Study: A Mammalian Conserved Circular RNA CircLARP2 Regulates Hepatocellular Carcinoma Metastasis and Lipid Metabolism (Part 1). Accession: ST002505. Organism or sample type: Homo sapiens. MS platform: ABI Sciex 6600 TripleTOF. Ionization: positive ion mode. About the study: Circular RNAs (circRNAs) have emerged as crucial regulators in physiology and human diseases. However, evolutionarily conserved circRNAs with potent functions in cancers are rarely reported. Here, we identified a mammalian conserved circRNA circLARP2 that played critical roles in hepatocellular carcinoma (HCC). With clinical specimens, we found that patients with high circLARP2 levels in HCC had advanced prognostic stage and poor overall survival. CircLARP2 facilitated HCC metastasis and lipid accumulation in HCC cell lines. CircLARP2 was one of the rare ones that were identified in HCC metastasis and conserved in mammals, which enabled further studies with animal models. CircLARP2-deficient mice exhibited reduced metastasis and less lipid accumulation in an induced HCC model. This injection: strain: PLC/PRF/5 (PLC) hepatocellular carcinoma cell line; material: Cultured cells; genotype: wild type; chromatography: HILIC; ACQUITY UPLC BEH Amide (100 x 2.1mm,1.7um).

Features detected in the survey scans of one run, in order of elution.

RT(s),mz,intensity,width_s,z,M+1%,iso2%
1016,1038.899,5.3e6,8,1,31,-
1016,1351.370,3.9e6,5,1,92,84
1016,917.835,3.6e6,7,-,-,-
1016,1350.369,2.9e6,4,-,-,-
1016,1654.411,2.8e6,5,1,119,79
1016,1011.880,2.7e6,9,1,65,-
1016,1649.456,2.7e6,4,1,114,-
1017,1024.830,2.3e6,8,1,67,-
1018,867.683,8.3e6,7,1,54,26
1018,829.726,6.1e6,8,1,59,-
1018,931.849,4.0e6,8,-,-,-
1019,982.818,3.1e6,5,1,88,-
1019,893.698,2.8e6,16,1,84,-
1020,877.724,1.7e7,17,1,70,23
1020,954.791,9.9e6,5,1,90,48
1020,746.846,3.0e6,5,1,48,-
1021,1454.004,9.5e6,11,1,91,-
1021,1428.994,9.2e6,8,-,-,-
1021,671.502,3.7e6,5,1,63,-
1021,928.774,3.5e6,3,1,83,-
1021,697.517,3.3e6,4,1,67,-
1021,956.861,2.8e6,17,1,75,-
1022,1449.050,2.8e7,8,1,85,47
1022,855.742,6.1e6,9,1,64,-
1022,264.268,1.9e6,7,-,-,-
1022,1423.035,2.5e7,8,1,91,37
1022,520.508,9.3e6,5,1,36,-
1023,719.572,2.9e7,5,1,44,14
1023,1475.066,2.4e7,9,1,88,50
1023,910.784,1.9e7,7,1,61,-
1023,884.768,1.4e7,9,1,55,-
1023,579.524,1.2e7,10,1,15,-
1023,1427.990,1.1e7,11,-,-,-
1023,1480.019,6.7e6,11,1,94,-
1023,1411.200,6.0e6,4,1,90,68
1023,742.648,4.9e6,4,1,53,-
1023,697.591,4.6e6,5,1,58,-
1023,1000.830,3.8e6,14,-,-,-
1023,942.847,3.6e6,8,1,57,-
1023,904.740,2.8e6,4,-,-,-
1023,1379.993,2.2e6,7,1,87,-
1023,990.846,2.0e6,11,-,-,-
1023,735.547,1.9e6,7,1,57,-
1024,1077.928,2.4e7,8,1,84,29
1024,931.750,1.7e7,5,1,68,28
1024,649.518,1.6e7,5,1,49,-
1024,599.502,1.5e7,9,1,41,-
1024,953.756,9.8e6,6,1,71,-
1024,905.759,9.4e6,5,1,58,-
1024,901.727,3.6e6,5,-,-,-
1024,943.713,2.9e6,6,1,75,-
1024,257.226,2.9e6,6,-,-,-
1024,287.273,2.7e6,5,-,-,-
1024,243.210,2.5e6,6,-,-,-
1024,546.524,2.4e6,5,1,42,-
1024,1006.876,2.4e6,5,1,87,-
1024,969.727,2.2e6,6,-,-,-
1024,992.861,2.1e6,5,1,88,-
1024,247.241,2.0e6,5,-,-,-
1024,259.242,2.0e6,5,-,-,-
1024,1504.101,1.9e6,10,-,-,-
1024,927.740,1.6e7,5,1,58,-
1024,623.502,1.1e7,5,1,43,-
1024,975.818,7.2e6,14,-,-,-
1026,782.722,2.2e7,6,1,53,15
1026,1025.896,2.0e7,7,1,59,26
1026,509.455,1.2e7,6,1,35,10
1026,537.487,1.1e7,7,1,42,-
1026,595.471,6.9e6,5,1,34,-
1026,918.846,5.6e6,6,-,-,-
1026,881.758,4.5e6,10,-,-,-
1026,852.745,4.3e6,5,1,67,-
1026,980.804,3.3e6,5,-,-,-
1026,723.534,2.3e6,4,-,-,-
1026,1503.097,1.9e6,14,-,-,-
1027,839.708,2.9e7,6,1,60,18
1027,621.486,2.5e7,6,1,44,-
1027,878.763,2.1e7,5,1,60,-
1027,904.774,9.6e6,7,1,69,-
1027,981.807,3.6e6,6,-,-,-
1027,1002.843,2.6e6,15,-,-,-
1027,945.865,2.2e6,6,-,-,-
1027,829.667,1.8e6,7,-,-,-
1027,813.692,1.2e7,6,1,56,-
1027,855.683,5.2e6,6,1,60,25
1027,883.713,4.0e6,4,1,65,-
1027,653.547,2.5e6,10,1,43,-
1027,217.107,2.0e6,177,-,-,-
1027,1073.894,1.9e6,8,1,73,-
1028,865.724,2.3e7,8,1,60,21
1028,974.815,9.0e6,15,-,-,-
1028,956.807,5.2e6,4,1,64,-
1028,881.700,4.0e6,6,1,71,-
1028,1425.390,3.4e6,5,1,117,87
1028,908.777,2.5e6,4,-,-,-
1028,787.675,1.9e6,5,-,-,-
1028,843.741,1.8e6,6,-,-,-
1029,591.533,7.4e6,10,1,46,-
1029,930.791,5.8e6,4,1,68,-
1029,958.819,3.3e6,6,1,59,24
1029,664.602,2.2e6,6,-,-,-
1029,1424.387,2.1e6,5,-,-,-
1029,587.502,1.0e7,6,1,42,-
1029,647.502,8.4e6,6,1,43,-
1029,1437.048,2.8e6,7,1,98,-
1029,909.728,2.2e6,9,1,65,-
1030,914.815,2.2e7,6,1,71,-
1030,878.725,6.5e6,6,-,-,-
1030,1420.020,4.5e6,8,-,-,-
1030,669.556,4.0e6,6,1,56,-
1030,1464.072,2.0e6,8,1,63,-
1031,978.845,2.2e7,7,1,64,31
1031,891.739,8.6e6,6,1,59,20
1031,256.263,2.6e6,8,-,-,-
1031,269.211,2.4e6,268,-,-,-
1031,971.744,2.0e6,5,-,-,-
1032,929.755,2.5e7,4,1,63,-
1032,651.533,1.0e7,6,1,42,-
1032,955.771,9.3e6,6,1,56,-
1032,945.729,4.5e6,5,1,72,28
1032,1004.862,4.4e6,9,-,-,-
1032,933.795,4.0e6,8,-,-,-
1032,919.714,3.9e6,5,1,70,49
1032,854.759,3.7e6,3,-,-,-
1032,383.330,3.3e6,6,-,-,-
1032,1008.892,2.2e6,6,1,87,-
1032,1010.850,1.9e6,4,1,61,-
1033,903.741,2.5e7,5,1,62,-
1033,880.775,1.8e7,4,1,67,37
1033,625.518,1.8e7,5,1,36,-
1033,535.507,9.8e6,5,1,35,-
1033,907.779,9.4e6,7,-,-,-
1033,908.804,6.4e6,4,1,81,-
1033,982.821,5.4e6,4,1,65,-
1033,695.572,5.2e6,4,1,45,-
1033,940.830,5.2e6,5,1,58,-
1033,885.728,5.0e6,4,-,-,-
1033,690.617,3.7e6,4,1,52,-
1033,509.492,3.3e6,4,-,-,-
1033,617.549,2.7e6,10,1,57,-
1033,673.518,2.6e6,4,-,-,-
1033,615.534,2.6e6,7,-,-,-
1033,982.876,2.6e6,5,-,-,-
1033,1091.944,2.0e6,4,1,86,-
1033,994.876,1.9e6,6,1,59,-
1033,934.821,1.8e6,3,-,-,-
1033,912.799,1.9e7,8,-,-,-
1033,1065.928,1.1e7,6,1,83,30
1033,936.799,9.1e6,16,1,71,-
1033,906.789,7.0e6,11,-,-,-
1033,609.523,4.7e6,4,1,42,-
1033,863.745,3.6e6,3,1,67,-
1033,917.754,1.9e6,4,-,-,-
1034,962.814,7.2e6,4,1,77,-
1034,597.487,6.6e6,6,-,-,-
1034,1039.913,6.1e6,3,1,58,-
1034,882.758,3.5e6,6,-,-,-
1034,981.794,2.6e6,3,-,-,-
1034,977.834,2.2e7,9,-,-,-
1034,905.829,1.6e7,10,1,57,-
1034,869.697,1.4e7,10,1,46,32
1034,919.848,8.9e6,10,-,-,-
1034,1658.443,5.9e6,7,1,120,-
1034,843.683,5.1e6,7,1,65,-
1034,495.440,4.6e6,6,-,-,-
1034,561.523,4.4e6,5,1,27,-
1034,801.693,4.2e6,7,-,-,-
1035,1685.463,7.7e6,7,1,73,-
1035,805.725,3.3e6,6,-,-,-
1036,932.860,1.7e7,9,1,62,19
1036,1653.487,1.3e7,6,1,93,75
1036,1627.473,7.5e6,3,1,77,-
1036,1712.482,3.7e6,9,-,-,-
1037,1679.507,1.4e7,6,1,127,61
1037,1705.521,1.0e7,5,1,136,76
1037,521.456,8.7e6,15,1,46,-
1037,880.818,2.9e6,8,-,-,-
1037,311.257,2.3e6,7,-,-,-
1038,831.742,1.5e7,7,1,62,30
1038,1684.460,7.4e6,8,-,-,-
1039,1710.475,5.3e6,9,1,108,-
1039,1708.531,4.0e6,6,-,-,-
1039,1731.536,3.4e6,8,1,167,108
1039,265.252,1.9e6,14,-,-,-
1040,982.820,2.6e6,4,-,-,-
1040,217.912,2.4e6,4,-,-,-
1040,857.757,1.6e7,8,1,63,-
1041,547.471,1.5e7,13,1,36,-
1041,958.876,1.4e7,11,1,54,28
1041,938.815,1.3e7,7,1,76,-
1041,913.802,1.2e7,7,-,-,-
1041,944.862,1.2e7,12,1,67,-
1041,883.773,1.2e7,7,1,63,-
1041,895.713,1.1e7,7,1,62,32
1041,629.549,1.1e7,7,1,42,-
1041,964.830,7.9e6,9,1,66,44
1041,984.893,5.6e6,6,1,75,-
1041,1736.492,3.6e6,3,1,101,90
1041,1460.052,2.8e6,7,1,76,-
1041,1458.034,2.8e6,5,-,-,-
